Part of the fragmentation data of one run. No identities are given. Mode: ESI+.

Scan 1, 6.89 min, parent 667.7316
392.2549; 71 | 309.1906; 76 | 265.1640; 209 | 243.1517; 237 | 221.1377; 438 | 199.1251; 268 | 188.1028; 90 | 177.1116; 558 | 168.1069; 115 | 166.0905; 79 | 155.0985; 339 | 146.0924; 139 | 144.0767; 73 | 133.0850; 1000 | 131.0698; 73 | 124.0800; 241 | 117.0898; 66 | 102.0659; 253

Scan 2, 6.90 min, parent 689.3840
689.3849; 708 | 687.7335; 146 | 265.1626; 122 | 254.1423; 170 | 243.1512; 181 | 232.1291; 253 | 221.1380; 261 | 210.1167; 271 | 199.1252; 129 | 188.1029; 398 | 177.1120; 626 | 166.0896; 386 | 155.0980; 165 | 146.0930; 217 | 144.0762; 351 | 133.0852; 1000 | 124.0794; 224 | 102.0658; 190

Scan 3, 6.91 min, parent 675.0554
675.0460; 259 | 392.2538; 751 | 265.1645; 188 | 261.1602; 273 | 243.1499; 183 | 233.1634; 204 | 232.1305; 222 | 221.1380; 353 | 210.1162; 366 | 199.1243; 326 | 188.1026; 415 | 177.1121; 713 | 166.0894; 474 | 144.0764; 396 | 133.0854; 1000 | 131.0698; 159 | 124.0799; 190 | 102.0656; 177

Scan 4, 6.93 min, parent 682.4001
453.3407; 108 | 439.3235; 91 | 392.2523; 143 | 340.2594; 149 | 326.2429; 128 | 309.1909; 81 | 265.1646; 222 | 243.1511; 266 | 221.1384; 383 | 199.1251; 256 | 177.1122; 751 | 168.1070; 132 | 155.0982; 418 | 146.0929; 250 | 133.0853; 1000 | 131.0699; 90 | 124.0799; 275 | 102.0666; 218

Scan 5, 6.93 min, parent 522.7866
265.1643; 120 | 243.1514; 150 | 221.1384; 305 | 199.1249; 241 | 190.1197; 69 | 177.1121; 624 | 168.1070; 146 | 166.0901; 60 | 155.0984; 396 | 146.0928; 326 | 144.0757; 47 | 134.0887; 58 | 133.0851; 1000 | 131.0690; 50 | 124.0798; 496 | 117.0896; 55 | 111.0714; 51 | 102.0663; 427

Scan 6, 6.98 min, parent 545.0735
265.1642; 136 | 243.1509; 132 | 221.1380; 293 | 199.1254; 226 | 190.1197; 68 | 188.1029; 53 | 177.1120; 584 | 175.0956; 45 | 168.1069; 148 | 166.0904; 67 | 155.0986; 375 | 146.0931; 294 | 144.0768; 54 | 134.0885; 58 | 133.0852; 1000 | 131.0698; 63 | 124.0798; 436 | 102.0664; 385

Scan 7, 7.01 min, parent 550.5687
265.1652; 124 | 254.1436; 81 | 243.1505; 117 | 232.1303; 85 | 221.1378; 341 | 210.1164; 85 | 199.1255; 207 | 190.1197; 78 | 188.1025; 162 | 177.1119; 613 | 168.1069; 145 | 166.0898; 167 | 155.0984; 375 | 146.0931; 355 | 144.0770; 127 | 133.0853; 1000 | 124.0797; 522 | 102.0664; 472

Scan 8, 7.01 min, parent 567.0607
309.1910; 53 | 265.1650; 137 | 243.1510; 147 | 221.1381; 334 | 210.1156; 65 | 199.1253; 228 | 190.1195; 69 | 188.1030; 71 | 177.1119; 598 | 168.1068; 157 | 166.0899; 89 | 155.0987; 350 | 146.0933; 263 | 144.0761; 89 | 133.0852; 1000 | 124.0798; 446 | 117.0899; 54 | 102.0662; 342

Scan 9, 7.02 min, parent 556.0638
309.1900; 46 | 265.1642; 122 | 243.1515; 145 | 221.1387; 354 | 199.1252; 288 | 190.1199; 54 | 188.1040; 71 | 177.1121; 619 | 168.1068; 167 | 166.0900; 81 | 155.0984; 341 | 146.0930; 260 | 144.0762; 50 | 133.0852; 1000 | 131.0695; 71 | 124.0798; 506 | 117.0907; 52 | 102.0662; 380

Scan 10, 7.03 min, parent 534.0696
531.1925; 190 | 515.2003; 157 | 371.1629; 166 | 265.1646; 167 | 243.1523; 149 | 221.1390; 194 | 210.1151; 131 | 199.1247; 340 | 177.1118; 552 | 168.1066; 181 | 161.0374; 546 | 155.0988; 277 | 146.0933; 375 | 144.0758; 116 | 133.0854; 1000 | 124.0801; 768 | 117.0888; 130 | 102.0656; 397

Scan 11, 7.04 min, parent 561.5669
265.1631; 120 | 243.1494; 126 | 233.1632; 86 | 232.1298; 122 | 221.1379; 319 | 210.1157; 113 | 199.1249; 237 | 190.1195; 75 | 188.1034; 155 | 177.1118; 688 | 168.1066; 168 | 166.0902; 167 | 155.0985; 352 | 146.0931; 311 | 144.0763; 209 | 133.0851; 1000 | 124.0798; 447 | 102.0665; 489

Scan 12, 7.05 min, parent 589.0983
309.1908; 68 | 265.1639; 159 | 243.1510; 152 | 232.1290; 59 | 221.1381; 340 | 210.1163; 83 | 199.1249; 238 | 190.1199; 82 | 188.1032; 98 | 177.1120; 646 | 168.1064; 150 | 166.0898; 108 | 155.0984; 368 | 146.0930; 265 | 144.0762; 116 | 133.0850; 1000 | 124.0798; 435 | 102.0663; 375

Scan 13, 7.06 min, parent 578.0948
309.1906; 62 | 265.1647; 155 | 243.1510; 190 | 221.1382; 386 | 199.1250; 270 | 190.1196; 70 | 188.1030; 53 | 177.1123; 678 | 168.1067; 174 | 166.0898; 71 | 155.0983; 389 | 146.0930; 325 | 144.0758; 70 | 133.0852; 1000 | 131.0703; 57 | 124.0798; 440 | 117.0902; 69 | 102.0665; 373

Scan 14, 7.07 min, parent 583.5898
303.0992; 152 | 265.1643; 165 | 243.1503; 137 | 232.1288; 100 | 221.1381; 299 | 210.1163; 96 | 199.1249; 189 | 188.1025; 183 | 177.1121; 524 | 168.1070; 122 | 166.0901; 212 | 155.0986; 337 | 146.0932; 292 | 144.0761; 169 | 133.0853; 1000 | 124.0800; 375 | 117.0896; 77 | 102.0663; 369

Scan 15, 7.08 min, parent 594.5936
265.1650; 124 | 254.1426; 112 | 243.1508; 127 | 232.1292; 145 | 221.1384; 304 | 210.1163; 179 | 199.1254; 233 | 190.1200; 75 | 188.1030; 205 | 177.1120; 609 | 168.1071; 120 | 166.0897; 301 | 155.0982; 345 | 146.0930; 334 | 144.0764; 278 | 133.0853; 1000 | 124.0797; 469 | 102.0664; 378

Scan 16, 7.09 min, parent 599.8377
309.1907; 82 | 265.1645; 163 | 243.1512; 171 | 221.1384; 358 | 199.1252; 250 | 190.1196; 76 | 188.1033; 90 | 177.1120; 654 | 168.1071; 144 | 166.0896; 104 | 155.0985; 339 | 146.0931; 310 | 144.0764; 87 | 133.0852; 1000 | 131.0694; 62 | 124.0799; 471 | 117.0897; 80 | 102.0663; 419

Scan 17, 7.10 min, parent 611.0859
611.0913; 120 | 265.1650; 137 | 243.1509; 161 | 232.1288; 98 | 221.1383; 326 | 210.1160; 89 | 199.1249; 247 | 188.1032; 123 | 177.1120; 624 | 168.1067; 127 | 166.0903; 140 | 155.0984; 348 | 146.0931; 312 | 144.0761; 132 | 133.0852; 1000 | 124.0798; 426 | 117.0901; 80 | 102.0664; 366

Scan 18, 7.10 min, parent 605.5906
265.1650; 116 | 254.1427; 124 | 243.1515; 122 | 232.1298; 131 | 221.1387; 335 | 210.1164; 156 | 199.1248; 259 | 190.1206; 81 | 188.1031; 156 | 177.1120; 627 | 168.1072; 171 | 166.0898; 224 | 155.0983; 322 | 146.0931; 295 | 144.0764; 216 | 133.0853; 1000 | 124.0799; 494 | 102.0663; 343

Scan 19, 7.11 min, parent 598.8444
309.1893; 56 | 265.1647; 158 | 243.1515; 198 | 221.1382; 354 | 199.1250; 260 | 190.1197; 86 | 188.1022; 61 | 177.1120; 601 | 175.0960; 60 | 168.1065; 161 | 166.0905; 76 | 155.0982; 349 | 146.0929; 341 | 133.0852; 1000 | 131.0695; 83 | 124.0797; 483 | 117.0899; 70 | 102.0663; 409

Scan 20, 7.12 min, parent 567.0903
565.3721; 146 | 313.0316; 267 | 265.1623; 146 | 243.1499; 131 | 221.1378; 412 | 210.1173; 135 | 199.1251; 269 | 183.0811; 124 | 177.1125; 874 | 168.1070; 216 | 166.0901; 146 | 155.0986; 454 | 146.0942; 193 | 144.0773; 199 | 133.0856; 1000 | 124.0799; 846 | 117.0899; 142 | 102.0665; 274

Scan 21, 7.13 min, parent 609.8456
309.1905; 66 | 265.1646; 186 | 243.1515; 186 | 221.1381; 363 | 199.1251; 310 | 190.1202; 92 | 188.1028; 77 | 177.1120; 733 | 175.0963; 57 | 168.1069; 150 | 166.0895; 86 | 155.0981; 362 | 146.0933; 315 | 144.0757; 77 | 134.0880; 71 | 133.0853; 1000 | 124.0800; 510 | 102.0663; 408

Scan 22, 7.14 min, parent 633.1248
309.1897; 80 | 265.1640; 166 | 243.1507; 164 | 221.1382; 312 | 210.1156; 85 | 199.1252; 263 | 190.1202; 93 | 188.1032; 101 | 177.1120; 595 | 168.1067; 143 | 166.0901; 120 | 155.0982; 327 | 146.0931; 305 | 144.0760; 113 | 133.0852; 1000 | 124.0798; 404 | 117.0900; 76 | 102.0663; 324

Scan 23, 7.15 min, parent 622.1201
309.1906; 79 | 265.1637; 181 | 243.1516; 182 | 221.1378; 399 | 199.1251; 294 | 190.1197; 97 | 188.1024; 94 | 177.1120; 706 | 168.1068; 182 | 166.0901; 83 | 155.0985; 365 | 146.0929; 324 | 144.0760; 87 | 134.0888; 67 | 133.0852; 1000 | 124.0797; 453 | 117.0903; 78 | 102.0664; 388

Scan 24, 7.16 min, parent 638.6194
265.1651; 177 | 254.1421; 110 | 243.1504; 137 | 232.1286; 152 | 221.1382; 415 | 210.1161; 193 | 199.1248; 261 | 188.1027; 267 | 177.1120; 674 | 168.1066; 163 | 166.0898; 275 | 155.0987; 281 | 146.0929; 267 | 144.0765; 248 | 133.0852; 1000 | 124.0799; 417 | 117.0901; 109 | 102.0663; 333

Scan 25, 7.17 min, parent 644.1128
644.1125; 92 | 309.1905; 78 | 265.1650; 168 | 243.1514; 184 | 221.1386; 363 | 199.1252; 245 | 190.1198; 81 | 188.1031; 111 | 177.1118; 677 | 168.1069; 184 | 166.0901; 155 | 155.0983; 329 | 146.0930; 297 | 144.0767; 121 | 133.0852; 1000 | 124.0798; 438 | 117.0902; 94 | 102.0665; 324

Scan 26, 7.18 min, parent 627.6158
309.1893; 96 | 265.1649; 168 | 254.1428; 85 | 243.1510; 162 | 232.1294; 100 | 221.1384; 368 | 210.1176; 124 | 199.1250; 238 | 188.1035; 146 | 177.1120; 588 | 168.1069; 190 | 166.0900; 235 | 155.0984; 319 | 146.0930; 254 | 144.0759; 158 | 133.0852; 1000 | 124.0802; 470 | 102.0661; 299

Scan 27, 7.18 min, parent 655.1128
655.1171; 106 | 309.1905; 87 | 265.1644; 183 | 243.1509; 183 | 232.1292; 104 | 221.1382; 361 | 199.1249; 219 | 188.1032; 110 | 177.1120; 662 | 168.1064; 164 | 166.0900; 139 | 155.0982; 295 | 146.0929; 329 | 144.0764; 122 | 133.0852; 1000 | 124.0797; 380 | 117.0901; 82 | 102.0661; 334

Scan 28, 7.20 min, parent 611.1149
553.7026; 135 | 339.0472; 290 | 265.1635; 140 | 254.1418; 120 | 232.1275; 120 | 221.1392; 289 | 212.1331; 150 | 199.1245; 295 | 188.1038; 143 | 177.1125; 667 | 168.1075; 128 | 166.0909; 206 | 155.0993; 249 | 146.0935; 491 | 133.0853; 1000 | 124.0801; 512 | 117.0909; 153 | 102.0663; 447

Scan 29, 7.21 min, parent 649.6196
265.1643; 217 | 254.1428; 104 | 243.1501; 204 | 232.1290; 122 | 221.1382; 485 | 199.1241; 292 | 190.1193; 128 | 188.1028; 217 | 177.1120; 767 | 168.1068; 199 | 166.0891; 245 | 155.0982; 490 | 146.0927; 347 | 144.0761; 225 | 133.0853; 1000 | 124.0797; 525 | 117.0897; 129 | 102.0663; 403

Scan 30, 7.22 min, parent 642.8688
309.1916; 76 | 265.1636; 138 | 243.1501; 181 | 232.1296; 85 | 221.1380; 312 | 199.1255; 261 | 190.1208; 68 | 188.1032; 113 | 177.1121; 667 | 168.1065; 133 | 166.0897; 154 | 155.0985; 351 | 146.0930; 273 | 144.0760; 118 | 133.0851; 1000 | 124.0796; 454 | 117.0908; 131 | 102.0663; 403

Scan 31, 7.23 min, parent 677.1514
309.1906; 84 | 265.1643; 140 | 243.1517; 152 | 221.1385; 375 | 210.1158; 80 | 199.1252; 214 | 190.1197; 99 | 188.1028; 116 | 177.1120; 593 | 168.1069; 139 | 166.0898; 111 | 155.0988; 316 | 146.0928; 300 | 144.0768; 107 | 133.0854; 1000 | 124.0798; 386 | 117.0898; 93 | 102.0660; 272

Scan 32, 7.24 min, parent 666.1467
309.1906; 99 | 265.1645; 186 | 243.1512; 208 | 221.1380; 316 | 210.1157; 78 | 199.1252; 266 | 190.1200; 104 | 188.1033; 101 | 177.1122; 552 | 168.1065; 219 | 166.0897; 152 | 155.0984; 283 | 146.0931; 285 | 144.0764; 120 | 133.0851; 1000 | 124.0802; 330 | 117.0895; 118 | 102.0663; 320

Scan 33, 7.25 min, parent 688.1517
265.1639; 162 | 243.1513; 186 | 232.1286; 81 | 221.1386; 366 | 199.1245; 219 | 190.1198; 83 | 188.1023; 114 | 177.1123; 641 | 168.1067; 146 | 166.0897; 112 | 155.0987; 291 | 146.0934; 267 | 144.0764; 153 | 134.0885; 80 | 133.0852; 1000 | 124.0797; 418 | 117.0904; 82 | 102.0663; 305

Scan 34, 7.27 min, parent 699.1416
309.1917; 109 | 265.1644; 199 | 243.1511; 193 | 221.1385; 383 | 210.1169; 99 | 199.1252; 197 | 190.1195; 101 | 188.1028; 150 | 177.1121; 624 | 168.1066; 185 | 166.0902; 162 | 155.0985; 276 | 146.0932; 277 | 144.0763; 106 | 133.0853; 1000 | 124.0796; 460 | 117.0908; 102 | 102.0664; 297

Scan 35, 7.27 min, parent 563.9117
265.1643; 112 | 243.1509; 125 | 221.1384; 306 | 210.1163; 75 | 199.1250; 214 | 190.1195; 82 | 188.1030; 97 | 177.1120; 615 | 168.1066; 172 | 166.0898; 121 | 155.0984; 363 | 146.0931; 370 | 144.0763; 130 | 134.0885; 71 | 133.0851; 1000 | 124.0798; 581 | 117.0901; 77 | 102.0663; 495

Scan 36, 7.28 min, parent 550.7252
309.1912; 59 | 265.1634; 138 | 243.1516; 150 | 221.1385; 304 | 210.1153; 67 | 199.1255; 206 | 190.1194; 131 | 188.1027; 91 | 177.1121; 638 | 168.1065; 170 | 166.0897; 130 | 155.0983; 400 | 146.0930; 343 | 144.0766; 119 | 133.0852; 1000 | 131.0693; 61 | 124.0796; 593 | 102.0662; 437

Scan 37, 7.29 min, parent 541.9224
265.1630; 86 | 254.1424; 88 | 243.1505; 117 | 232.1296; 156 | 221.1384; 293 | 210.1166; 129 | 199.1258; 148 | 190.1197; 130 | 188.1017; 106 | 177.1119; 609 | 168.1072; 181 | 166.0906; 247 | 155.0982; 385 | 146.0929; 374 | 144.0761; 208 | 133.0851; 1000 | 124.0797; 520 | 102.0665; 421

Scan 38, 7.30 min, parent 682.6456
276.1568; 96 | 265.1643; 200 | 243.1514; 129 | 221.1385; 245 | 210.1158; 101 | 199.1247; 143 | 188.1025; 203 | 177.1128; 786 | 168.1061; 276 | 166.0897; 309 | 155.0981; 339 | 146.0929; 357 | 144.0765; 359 | 133.0857; 1000 | 131.0695; 112 | 124.0794; 319 | 117.0900; 208 | 102.0663; 256

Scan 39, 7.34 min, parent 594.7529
265.1646; 118 | 243.1509; 130 | 232.1294; 63 | 221.1382; 307 | 210.1158; 65 | 199.1251; 235 | 190.1198; 98 | 188.1032; 98 | 177.1119; 598 | 168.1068; 166 | 166.0901; 114 | 155.0983; 348 | 146.0932; 368 | 144.0758; 110 | 133.0852; 1000 | 124.0798; 553 | 117.0901; 68 | 102.0663; 458

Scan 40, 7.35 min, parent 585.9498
303.0989; 267 | 265.1643; 157 | 243.1512; 159 | 232.1295; 75 | 221.1385; 367 | 199.1250; 259 | 190.1197; 107 | 188.1025; 76 | 177.1120; 601 | 168.1070; 204 | 166.0897; 127 | 155.0985; 340 | 146.0931; 422 | 144.0767; 139 | 133.0851; 1000 | 124.0798; 576 | 117.0897; 75 | 102.0665; 429

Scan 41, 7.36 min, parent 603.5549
265.1642; 157 | 254.1428; 61 | 243.1508; 143 | 221.1382; 279 | 210.1160; 81 | 199.1250; 257 | 190.1198; 100 | 188.1026; 110 | 177.1121; 620 | 168.1069; 167 | 166.0900; 135 | 155.0986; 349 | 146.0930; 367 | 144.0763; 130 | 133.0852; 1000 | 124.0797; 507 | 117.0900; 80 | 102.0663; 477

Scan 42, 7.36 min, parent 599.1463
595.3301; 96 | 309.1905; 77 | 265.1645; 143 | 243.1515; 145 | 221.1382; 311 | 210.1162; 74 | 199.1252; 263 | 190.1200; 114 | 188.1032; 86 | 177.1121; 667 | 168.1069; 174 | 166.0897; 157 | 155.0983; 302 | 146.0934; 369 | 144.0762; 108 | 133.0853; 1000 | 124.0798; 561 | 102.0662; 425

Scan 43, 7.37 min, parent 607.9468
265.1646; 137 | 243.1507; 167 | 221.1384; 336 | 210.1164; 83 | 199.1254; 215 | 190.1199; 97 | 188.1030; 108 | 177.1121; 589 | 168.1070; 186 | 166.0900; 117 | 155.0985; 352 | 146.0931; 357 | 144.0764; 91 | 134.0890; 65 | 133.0854; 1000 | 124.0798; 484 | 117.0900; 76 | 102.0664; 457

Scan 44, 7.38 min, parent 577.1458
265.1647; 141 | 243.1502; 140 | 221.1386; 315 | 210.1157; 77 | 199.1252; 229 | 188.1032; 97 | 183.0807; 72 | 177.1124; 571 | 168.1068; 195 | 166.0897; 124 | 157.0640; 118 | 155.0987; 375 | 146.0927; 281 | 144.0757; 121 | 134.0879; 72 | 133.0852; 1000 | 124.0803; 453 | 102.0662; 450

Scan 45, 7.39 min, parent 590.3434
265.1645; 145 | 254.1417; 89 | 243.1504; 123 | 232.1296; 92 | 221.1386; 268 | 210.1168; 93 | 199.1257; 256 | 188.1031; 166 | 177.1122; 556 | 168.1073; 141 | 166.0900; 99 | 155.0986; 325 | 146.0932; 307 | 144.0764; 143 | 133.0852; 1000 | 124.0797; 408 | 117.0908; 94 | 102.0661; 416

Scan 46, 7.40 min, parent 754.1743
265.1657; 222 | 254.1440; 116 | 243.1518; 184 | 232.1281; 112 | 221.1377; 218 | 199.1253; 167 | 188.1034; 259 | 183.0790; 109 | 177.1124; 539 | 168.1063; 111 | 166.0882; 244 | 155.0991; 201 | 146.0939; 272 | 144.0759; 96 | 133.0849; 1000 | 124.0809; 245 | 117.0901; 172 | 102.0663; 150

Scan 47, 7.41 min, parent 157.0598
155.0600; 192 | 145.0638; 46 | 131.0842; 20 | 129.0672; 261 | 128.0612; 1000 | 127.0532; 230 | 126.0460; 40 | 117.0706; 46 | 116.0603; 27 | 115.0533; 143 | 103.0527; 28 | 102.0451; 68 | 101.0375; 25

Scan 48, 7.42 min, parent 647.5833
265.1645; 148 | 243.1512; 147 | 232.1289; 77 | 221.1383; 294 | 210.1165; 92 | 199.1248; 219 | 190.1201; 101 | 188.1031; 108 | 177.1121; 570 | 168.1067; 147 | 166.0899; 135 | 155.0984; 302 | 146.0931; 339 | 144.0768; 111 | 133.0852; 1000 | 124.0796; 507 | 117.0901; 80 | 102.0663; 386

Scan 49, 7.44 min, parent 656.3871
265.1641; 141 | 243.1507; 165 | 232.1295; 95 | 221.1382; 332 | 210.1163; 93 | 199.1251; 210 | 190.1195; 121 | 188.1031; 154 | 177.1123; 661 | 168.1065; 225 | 166.0901; 171 | 155.0985; 307 | 146.0933; 365 | 144.0760; 126 | 133.0853; 1000 | 124.0799; 549 | 117.0902; 114 | 102.0663; 396

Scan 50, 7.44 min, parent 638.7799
265.1640; 128 | 254.1421; 81 | 243.1509; 130 | 221.1388; 348 | 210.1152; 100 | 199.1251; 199 | 190.1198; 100 | 188.1029; 141 | 177.1120; 622 | 168.1069; 199 | 166.0906; 263 | 155.0982; 320 | 146.0931; 360 | 144.0760; 159 | 133.0856; 1000 | 124.0799; 544 | 117.0906; 92 | 102.0666; 415

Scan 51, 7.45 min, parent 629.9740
265.1634; 148 | 243.1507; 145 | 232.1297; 107 | 221.1384; 273 | 210.1161; 165 | 199.1249; 224 | 190.1195; 120 | 188.1030; 173 | 177.1121; 653 | 168.1062; 195 | 166.0900; 222 | 155.0988; 260 | 146.0929; 398 | 144.0763; 206 | 133.0852; 1000 | 124.0796; 573 | 117.0897; 97 | 102.0663; 418

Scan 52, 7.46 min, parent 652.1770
309.1891; 89 | 265.1636; 118 | 243.1506; 130 | 232.1294; 105 | 221.1382; 336 | 210.1164; 119 | 199.1250; 156 | 190.1196; 113 | 188.1037; 125 | 177.1119; 701 | 168.1066; 168 | 166.0902; 195 | 155.0987; 325 | 146.0936; 304 | 144.0762; 181 | 133.0854; 1000 | 124.0804; 395 | 102.0664; 388

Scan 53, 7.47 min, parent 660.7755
265.1653; 134 | 243.1510; 127 | 232.1280; 100 | 221.1386; 330 | 210.1158; 123 | 199.1255; 192 | 190.1203; 87 | 188.1032; 148 | 177.1119; 556 | 168.1070; 192 | 166.0903; 155 | 155.0981; 262 | 146.0933; 314 | 144.0762; 156 | 133.0852; 1000 | 124.0800; 465 | 117.0900; 100 | 102.0663; 366

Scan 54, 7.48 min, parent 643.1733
265.1651; 147 | 254.1425; 107 | 243.1505; 108 | 232.1285; 74 | 221.1392; 311 | 199.1250; 223 | 190.1199; 96 | 188.1026; 165 | 177.1122; 610 | 168.1071; 153 | 166.0902; 153 | 155.0987; 229 | 146.0927; 283 | 144.0765; 180 | 133.0851; 1000 | 124.0798; 504 | 117.0909; 89 | 102.0663; 395

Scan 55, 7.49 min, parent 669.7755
265.1651; 169 | 254.1428; 103 | 243.1512; 128 | 232.1295; 135 | 221.1386; 299 | 210.1161; 127 | 199.1251; 232 | 188.1030; 185 | 177.1122; 718 | 168.1068; 163 | 166.0897; 167 | 155.0988; 224 | 146.0931; 394 | 144.0756; 129 | 133.0853; 1000 | 124.0796; 457 | 117.0894; 106 | 102.0666; 375

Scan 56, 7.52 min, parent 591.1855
265.1642; 132 | 243.1509; 103 | 232.1287; 68 | 221.1385; 289 | 210.1163; 70 | 199.1251; 207 | 190.1196; 96 | 188.1028; 92 | 177.1121; 634 | 168.1068; 187 | 166.0898; 108 | 155.0986; 326 | 146.0931; 362 | 144.0761; 113 | 133.0853; 1000 | 124.0799; 601 | 117.0899; 77 | 102.0662; 527

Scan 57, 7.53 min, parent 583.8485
303.1004; 92 | 265.1637; 141 | 243.1508; 116 | 221.1381; 316 | 210.1150; 90 | 199.1254; 216 | 188.1025; 118 | 177.1120; 581 | 168.1066; 199 | 166.0897; 156 | 155.0987; 345 | 146.0933; 493 | 144.0761; 142 | 133.0853; 1000 | 131.0693; 87 | 124.0800; 599 | 117.0901; 98 | 102.0662; 512

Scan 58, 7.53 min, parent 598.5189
309.1812; 105 | 265.1647; 154 | 243.1510; 133 | 221.1387; 268 | 199.1249; 244 | 190.1199; 111 | 188.1030; 99 | 177.1119; 613 | 168.1069; 213 | 166.0899; 114 | 155.0985; 285 | 146.0929; 354 | 144.0762; 122 | 133.0851; 1000 | 131.0698; 63 | 124.0799; 503 | 117.0901; 77 | 102.0664; 486

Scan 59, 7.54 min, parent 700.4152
265.1645; 142 | 232.1288; 148 | 221.1382; 325 | 210.1171; 223 | 199.1247; 202 | 190.1198; 152 | 188.1030; 210 | 177.1120; 723 | 168.1068; 197 | 166.0894; 282 | 155.0985; 269 | 146.0935; 332 | 144.0760; 328 | 133.0853; 1000 | 131.0697; 113 | 124.0800; 467 | 117.0900; 187 | 102.0662; 377

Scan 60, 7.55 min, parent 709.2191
265.1628; 120 | 254.1416; 120 | 243.1516; 147 | 232.1291; 147 | 221.1391; 231 | 210.1161; 217 | 199.1247; 226 | 188.1028; 196 | 177.1122; 612 | 168.1071; 149 | 166.0900; 270 | 155.0983; 189 | 146.0926; 323 | 144.0765; 228 | 133.0854; 1000 | 124.0798; 391 | 117.0900; 134 | 102.0664; 273

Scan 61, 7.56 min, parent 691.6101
276.1554; 135 | 265.1636; 131 | 243.1523; 194 | 221.1383; 354 | 210.1161; 154 | 199.1254; 188 | 190.1202; 128 | 188.1028; 173 | 177.1123; 695 | 168.1069; 181 | 166.0894; 165 | 155.0988; 282 | 146.0937; 343 | 144.0771; 159 | 133.0854; 1000 | 124.0795; 502 | 117.0898; 103 | 102.0665; 466

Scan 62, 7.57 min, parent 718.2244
299.1645; 207 | 265.1635; 148 | 251.0482; 239 | 221.1381; 285 | 210.1159; 214 | 199.1249; 208 | 190.1207; 142 | 188.1025; 169 | 177.1127; 649 | 168.1069; 181 | 166.0905; 230 | 155.0985; 251 | 146.0938; 326 | 144.0764; 257 | 133.0851; 1000 | 124.0796; 310 | 117.0911; 134 | 102.0668; 253

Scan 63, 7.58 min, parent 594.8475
460.7735; 103 | 460.2703; 174 | 321.0355; 139 | 265.1644; 129 | 243.1506; 118 | 221.1384; 261 | 199.1253; 220 | 188.1033; 135 | 177.1121; 653 | 168.1068; 223 | 166.0901; 136 | 155.0988; 330 | 146.0932; 428 | 144.0763; 80 | 133.0851; 1000 | 124.0799; 565 | 117.0903; 103 | 102.0663; 498

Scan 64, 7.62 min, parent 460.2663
460.2707; 1000 | 444.2756; 44 | 443.7778; 182 | 443.2763; 376 | 442.1640; 40 | 367.2317; 86 | 350.7365; 64 | 350.2367; 53 | 349.2152; 89 | 348.7136; 161 | 177.1119; 37 | 148.1120; 49 | 147.0791; 54 | 146.0931; 51 | 133.0847; 146 | 126.1010; 38 | 124.0800; 98 | 102.0664; 113

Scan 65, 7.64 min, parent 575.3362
299.1650; 235 | 221.1386; 92 | 199.1263; 41 | 190.1198; 43 | 188.1031; 80 | 178.1151; 43 | 177.1123; 319 | 168.1066; 80 | 166.0899; 124 | 155.0978; 124 | 146.0931; 294 | 144.0760; 193 | 133.0853; 1000 | 131.0692; 49 | 124.0797; 640 | 117.0903; 70 | 111.0719; 68 | 102.0664; 778

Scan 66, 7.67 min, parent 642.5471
265.1643; 97 | 243.1507; 117 | 232.1286; 103 | 221.1377; 319 | 212.1333; 77 | 210.1156; 89 | 199.1247; 201 | 188.1040; 153 | 177.1121; 706 | 168.1069; 225 | 166.0899; 151 | 155.0982; 350 | 146.0930; 439 | 144.0764; 187 | 133.0852; 1000 | 124.0798; 576 | 117.0901; 114 | 102.0662; 468

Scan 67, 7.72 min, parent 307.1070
307.1115; 84 | 204.0844; 148 | 170.0970; 52 | 162.0224; 180 | 161.0415; 53 | 146.0964; 88 | 144.0105; 207 | 131.0720; 194 | 130.0641; 125 | 129.0690; 80 | 128.0617; 88 | 119.0845; 78 | 118.0652; 56 | 118.0122; 61 | 117.0683; 52 | 116.0156; 1000 | 112.0205; 90 | 105.0686; 66

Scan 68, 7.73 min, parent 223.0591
210.0129; 68 | 209.0290; 155 | 209.0114; 279 | 208.0329; 173 | 207.0325; 1000 | 192.9975; 90 | 192.0923; 49 | 192.0004; 140 | 191.0860; 105 | 191.0010; 938 | 189.0213; 92 | 164.9832; 61 | 162.9671; 61 | 151.0233; 45 | 137.0097; 40 | 133.0131; 125 | 118.9972; 115 | 115.0026; 41

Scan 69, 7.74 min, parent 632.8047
221.1379; 85 | 210.1163; 53 | 199.1250; 47 | 188.1029; 91 | 177.1121; 305 | 168.1069; 102 | 166.0899; 136 | 155.0981; 152 | 146.0936; 252 | 144.0759; 171 | 134.0884; 58 | 133.0853; 1000 | 131.0687; 53 | 124.0798; 554 | 117.0904; 103 | 113.0583; 56 | 111.0721; 64 | 102.0663; 667

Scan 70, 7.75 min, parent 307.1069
307.1111; 94 | 204.0843; 159 | 176.0532; 61 | 171.1029; 59 | 170.0961; 61 | 162.0223; 207 | 161.0424; 60 | 146.0960; 78 | 144.0110; 201 | 131.0719; 158 | 130.0645; 108 | 129.0690; 74 | 128.0609; 71 | 119.0845; 95 | 117.0185; 60 | 116.0154; 1000 | 112.0206; 141 | 105.0686; 97

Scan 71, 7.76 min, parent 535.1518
403.1386; 91 | 402.1357; 315 | 400.1233; 99 | 358.1465; 125 | 357.1364; 125 | 356.1313; 369 | 325.1615; 221 | 324.1589; 1000 | 283.1201; 649 | 220.0966; 139 | 177.1122; 261 | 155.0989; 119 | 146.0929; 180 | 144.0764; 128 | 134.0264; 630 | 133.0852; 792 | 124.0798; 611 | 102.0664; 642

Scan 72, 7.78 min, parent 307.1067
307.1105; 78 | 204.0840; 147 | 176.0524; 59 | 171.1038; 52 | 170.0966; 49 | 162.0221; 203 | 161.0416; 74 | 146.0955; 93 | 144.0108; 210 | 131.0722; 145 | 130.0648; 111 | 129.0688; 62 | 128.0615; 62 | 119.0846; 93 | 118.0642; 48 | 116.0156; 1000 | 112.0206; 192 | 105.0687; 81

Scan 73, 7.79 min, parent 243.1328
241.1048; 272 | 240.1014; 1000 | 239.0946; 121 | 225.0773; 169 | 194.0956; 118 | 171.0799; 122 | 157.0640; 104 | 153.0686; 192 | 152.0624; 207 | 139.0748; 105 | 129.0687; 112 | 128.0604; 142 | 120.0804; 109 | 117.0689; 965 | 115.0534; 578 | 113.0592; 171 | 111.0427; 151 | 97.0270; 348

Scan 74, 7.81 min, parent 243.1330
241.1050; 220 | 240.1016; 1000 | 239.0936; 169 | 225.0786; 161 | 222.0902; 58 | 194.0954; 103 | 171.0800; 58 | 167.0839; 50 | 165.0697; 59 | 153.0678; 122 | 152.0617; 123 | 129.0678; 66 | 120.0791; 67 | 117.0689; 397 | 115.0536; 230 | 113.0594; 93 | 111.0432; 63 | 97.0269; 150

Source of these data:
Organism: Photorhabdus or Xenorhabdus
Acquired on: impact
Preparation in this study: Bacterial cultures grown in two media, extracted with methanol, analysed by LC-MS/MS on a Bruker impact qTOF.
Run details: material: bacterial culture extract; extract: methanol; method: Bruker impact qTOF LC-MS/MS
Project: PhotoXeno Thai screen
